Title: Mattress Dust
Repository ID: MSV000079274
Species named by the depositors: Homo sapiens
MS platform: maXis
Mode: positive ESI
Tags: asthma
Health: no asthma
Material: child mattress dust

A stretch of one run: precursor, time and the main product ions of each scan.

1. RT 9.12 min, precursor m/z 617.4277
389.2132 12
614.4103 4
615.4138 6
617.4234 100

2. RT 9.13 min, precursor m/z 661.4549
229.1997 3
433.2389 3
659.4358 3
661.4506 100

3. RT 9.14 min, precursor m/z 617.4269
133.0868 9
389.2119 9
390.2196 7
615.4038 7
617.4238 100

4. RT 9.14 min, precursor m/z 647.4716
188.1004 4
645.4194 43
647.4707 100

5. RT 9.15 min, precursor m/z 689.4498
144.0735 3
171.1371 4
686.4555 6
686.9545 4
687.4341 5
687.4551 7
687.9439 4
689.4467 100

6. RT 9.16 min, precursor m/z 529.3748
242.2148 4
329.1929 14
330.1941 8
526.8569 8
529.3732 100

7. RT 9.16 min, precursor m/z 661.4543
144.0786 5
309.2747 6
658.4403 5
659.4155 5
661.4506 100

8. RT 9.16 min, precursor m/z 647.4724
645.4276 12
647.4720 100

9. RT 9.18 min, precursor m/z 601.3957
255.2338 4
598.3999 16
598.9026 11
599.4024 11
599.8956 6
601.3951 100

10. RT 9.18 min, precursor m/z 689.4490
686.4523 17
686.9542 16
687.4352 11
687.9412 6
689.4470 100

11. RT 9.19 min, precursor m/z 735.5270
733.4606 9
733.8085 6
735.5226 100

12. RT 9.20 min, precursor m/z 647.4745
645.4189 80
647.4713 100

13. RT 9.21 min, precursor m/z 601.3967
255.2303 14
256.2354 11
569.8698 11
598.3959 40
598.9003 50
599.3958 33
599.8907 12
601.3956 100

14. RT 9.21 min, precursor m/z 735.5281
733.7920 7
735.5211 100

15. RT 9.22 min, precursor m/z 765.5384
763.5267 8
765.5333 100

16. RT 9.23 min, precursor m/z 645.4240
255.2330 3
642.4230 9
642.9222 8
643.4286 7
643.9153 2
645.4169 100

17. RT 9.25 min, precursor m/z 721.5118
719.4902 7
721.5053 100

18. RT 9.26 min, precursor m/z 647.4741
133.0859 2
645.4160 28
647.4707 100

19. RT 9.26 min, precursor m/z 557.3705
357.1827 5
554.3724 10
554.8796 8
555.3642 8
555.8650 6
557.3647 100

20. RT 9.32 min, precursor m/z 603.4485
601.3907 39
603.4430 100

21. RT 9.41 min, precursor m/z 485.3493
257.1344 18
485.3434 100

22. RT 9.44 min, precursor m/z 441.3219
213.1070 17
391.3206 4
441.3179 100

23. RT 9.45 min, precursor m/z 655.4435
188.0998 2
255.2312 4
375.1888 3
655.4375 100

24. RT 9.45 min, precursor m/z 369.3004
106.0863 82
310.3141 6
311.2938 100
354.3345 36
369.2976 26

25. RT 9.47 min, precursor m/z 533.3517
133.0881 9
144.0779 5
177.1135 5
283.2612 7
333.1880 7
377.2165 6
531.3546 6
531.3840 7
533.3466 100

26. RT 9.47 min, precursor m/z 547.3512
283.2623 14
284.2645 5
511.8294 6
544.3889 6
545.4031 100
547.3474 57

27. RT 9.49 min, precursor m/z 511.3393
133.0833 7
144.0767 9
283.2619 16
481.2577 9
511.3338 100

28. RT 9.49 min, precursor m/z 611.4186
611.4124 100

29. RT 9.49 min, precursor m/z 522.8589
283.2606 100
284.2672 19
333.1937 11
394.3292 11

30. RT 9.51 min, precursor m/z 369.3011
106.0864 21
109.1026 1
311.2940 17
354.3380 6
369.2980 100

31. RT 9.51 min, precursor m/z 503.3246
283.2630 28
284.2657 9
500.3302 4
501.3771 75
503.3219 100

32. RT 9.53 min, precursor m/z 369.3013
106.0861 13
311.2954 19
354.3369 9
369.2989 100

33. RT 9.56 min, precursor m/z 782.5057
133.0858 3
144.0757 8
166.0901 5
177.1102 5
188.1047 4
300.2289 4
322.2327 3
333.1898 3
377.2174 2
422.2504 2
485.3492 3
779.5042 3
779.9937 3
780.5184 7
782.5002 100

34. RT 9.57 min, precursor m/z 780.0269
133.0860 45
144.0770 100
166.0895 78
177.1119 40
188.1023 56
210.1131 39
232.1317 27
254.1470 26
289.1614 28
377.2175 30
777.5273 22

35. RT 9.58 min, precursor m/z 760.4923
133.0853 6
134.0890 2
144.0766 4
166.0893 4
177.1152 6
188.1038 3
199.0891 2
221.1392 3
287.1416 2
333.1864 3
377.2192 4
487.3295 2
703.5002 2
757.2495 3
757.4829 6
757.7369 2
757.8151 2
757.9832 6
758.4846 7
760.4880 100

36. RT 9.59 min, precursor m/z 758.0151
133.0860 70
144.0761 100
166.0906 57
177.1122 59
178.1181 17
188.1004 27
199.0976 16
210.1110 16
219.1257 16
221.1413 23
225.2556 16
254.1395 33
333.1924 23
377.2206 20
378.2200 21
421.2449 16

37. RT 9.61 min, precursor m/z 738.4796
133.0863 5
134.0903 2
144.0749 5
155.0980 1
166.0893 4
177.1141 3
188.1000 2
210.1125 1
221.1404 2
232.1260 2
333.1927 2
344.2516 1
377.2169 4
413.2910 1
419.2208 2
735.2199 1
735.5172 2
735.9730 3
736.4489 3
736.4977 2
736.9658 1
738.4753 100

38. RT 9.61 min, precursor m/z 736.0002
131.0742 20
133.0851 83
134.0916 18
144.0775 75
161.1179 20
166.0877 61
177.1131 100
188.1034 44
210.1158 40
221.1359 31
232.1304 26
287.1449 17
322.7458 17
333.1902 35
377.2166 56
413.2888 20
421.2395 39
465.2628 18
472.3280 21
683.4053 18
701.4128 17
733.5089 32

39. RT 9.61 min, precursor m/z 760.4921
133.0843 10
144.0802 6
166.0903 6
188.1064 5
276.1524 5
377.2102 9
757.4766 7
758.5030 13
760.4846 100

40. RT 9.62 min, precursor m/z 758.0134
133.0864 51
144.0778 100
166.0889 55
177.1151 100
188.1036 79
232.1252 55
333.1887 56
716.4470 52

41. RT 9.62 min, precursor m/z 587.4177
331.1685 4
359.2018 11
587.4144 100

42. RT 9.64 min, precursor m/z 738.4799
115.0703 3
117.0924 3
133.0835 6
144.0740 4
166.0906 6
177.1137 3
188.0971 3
210.1146 3
221.1383 5
232.1299 3
377.2149 5
421.2409 3
422.2545 3
701.3889 3
735.4756 5
735.5198 5
735.7320 3
735.9781 2
736.4944 7
736.5292 3
738.4731 100

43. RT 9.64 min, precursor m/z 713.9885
133.0859 83
144.0757 75
166.0897 93
177.1130 100
178.1151 18
180.1095 22
188.1006 55
199.0969 22
210.1131 29
221.1383 38
232.1306 32
254.1481 20
265.1617 20
289.1591 44
333.1889 40
362.1839 22
377.2144 68
419.2276 25
421.2393 30
457.3138 21
657.3718 30
701.3940 19

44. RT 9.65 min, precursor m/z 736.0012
133.0865 100
144.0759 56
177.1119 31
188.0974 35
221.1362 21
377.2175 23
421.2300 20
499.8070 26
694.4313 25
733.5005 28

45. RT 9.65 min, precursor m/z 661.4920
658.4510 2
659.4498 2
661.4869 100

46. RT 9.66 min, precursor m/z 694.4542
117.0893 1
133.0843 3
144.0759 2
166.0895 2
175.0935 1
177.1122 3
188.0996 2
210.1139 1
221.1383 3
232.1259 1
333.1865 1
377.2160 2
421.2401 2
691.4937 8
691.9375 2
692.4984 5
692.9491 1
694.4481 100

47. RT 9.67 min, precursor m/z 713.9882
133.0869 100
144.0763 67
166.0887 87
177.1110 77
188.1023 43
333.1868 85
377.2112 43

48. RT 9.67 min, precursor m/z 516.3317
174.0713 7
309.2788 36
310.2749 8
410.3975 15
513.3030 6
516.3251 100

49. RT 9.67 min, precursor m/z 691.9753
117.0926 18
133.0849 100
144.0740 77
155.0954 26
166.0905 79
177.1115 76
188.1028 46
210.1178 43
221.1375 22
265.1651 27
322.2304 21
333.1890 24
377.2137 63
399.2660 26
419.2269 37
421.2406 56
443.2902 23
463.2471 29
567.3043 19

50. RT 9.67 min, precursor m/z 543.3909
283.2560 3
315.1781 14
316.1822 6
543.3859 100

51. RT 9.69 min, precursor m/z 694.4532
133.0851 3
144.0761 4
166.0902 3
177.1118 3
188.1037 1
210.1155 1
221.1370 1
232.1229 2
283.2588 2
333.1924 1
334.1944 1
377.2148 2
421.2385 2
422.2385 1
691.5004 6
691.9559 1
692.4938 6
694.4480 100

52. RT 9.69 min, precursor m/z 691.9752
133.0853 100
134.0898 23
144.0748 91
166.0895 73
177.1123 61
188.1035 20
221.1348 28
232.1303 30
333.1883 29
377.2154 35
427.3023 19
655.3773 22
689.4736 32
690.4740 31

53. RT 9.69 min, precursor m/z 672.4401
133.0865 3
144.0773 3
166.0881 3
177.1100 5
188.1022 1
210.1114 2
221.1399 1
289.1603 1
333.1901 1
371.2318 1
375.2050 1
377.2182 2
419.2291 1
421.2444 1
422.2471 1
669.4197 1
669.9326 1
672.4343 100

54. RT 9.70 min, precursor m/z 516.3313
309.2729 23
410.3920 29
516.3275 100

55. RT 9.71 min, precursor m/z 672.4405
133.0862 3
144.0741 3
166.0899 3
177.1127 2
178.1098 1
188.1024 2
221.1388 1
232.1271 1
283.2641 7
284.2707 2
331.1811 1
333.1922 2
377.2083 2
421.2441 1
463.2508 1
485.3476 1
657.3600 1
669.4373 3
669.7596 1
669.9338 1
670.4477 1
672.4353 100

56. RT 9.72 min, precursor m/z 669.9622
133.0849 29
144.0745 34
166.0905 24
177.1122 33
188.1053 9
210.1129 8
221.1404 11
254.1443 12
283.2619 100
284.2647 23
285.2717 7
377.2115 19
378.2177 12
421.2415 7
427.3001 10
657.3688 11

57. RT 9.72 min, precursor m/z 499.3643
271.1521 21
499.3602 100

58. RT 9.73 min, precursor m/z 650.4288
102.0676 1
117.0917 1
133.0854 3
144.0755 3
166.0868 3
177.1132 2
178.1167 1
188.1096 1
221.1374 1
283.2624 3
305.1545 1
333.1904 1
375.1921 1
377.2125 2
421.2444 1
507.2872 1
613.3358 1
647.4738 8
647.9196 1
648.4058 1
648.4747 8
650.4225 100

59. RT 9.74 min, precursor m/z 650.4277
133.0866 3
144.0768 3
166.0890 2
177.1101 3
188.1012 1
283.2616 13
284.2649 2
289.1574 1
333.1920 3
375.2017 1
377.2141 1
421.2405 1
429.2808 1
647.4675 17
647.9229 1
648.4719 11
650.4219 100

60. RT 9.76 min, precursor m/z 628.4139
133.0857 5
144.0757 4
177.1108 3
283.2634 61
284.2654 14
628.4101 100

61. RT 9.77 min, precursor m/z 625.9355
133.0862 5
177.1136 5
283.2638 100
284.2663 15

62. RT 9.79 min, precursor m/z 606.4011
133.0862 3
144.0759 3
166.0907 3
177.1118 4
188.1034 2
283.2638 20
333.1897 3
377.2188 3
603.4450 49
604.4496 36
606.3979 100

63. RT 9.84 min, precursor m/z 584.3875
283.2627 99
284.2650 22
584.3812 100
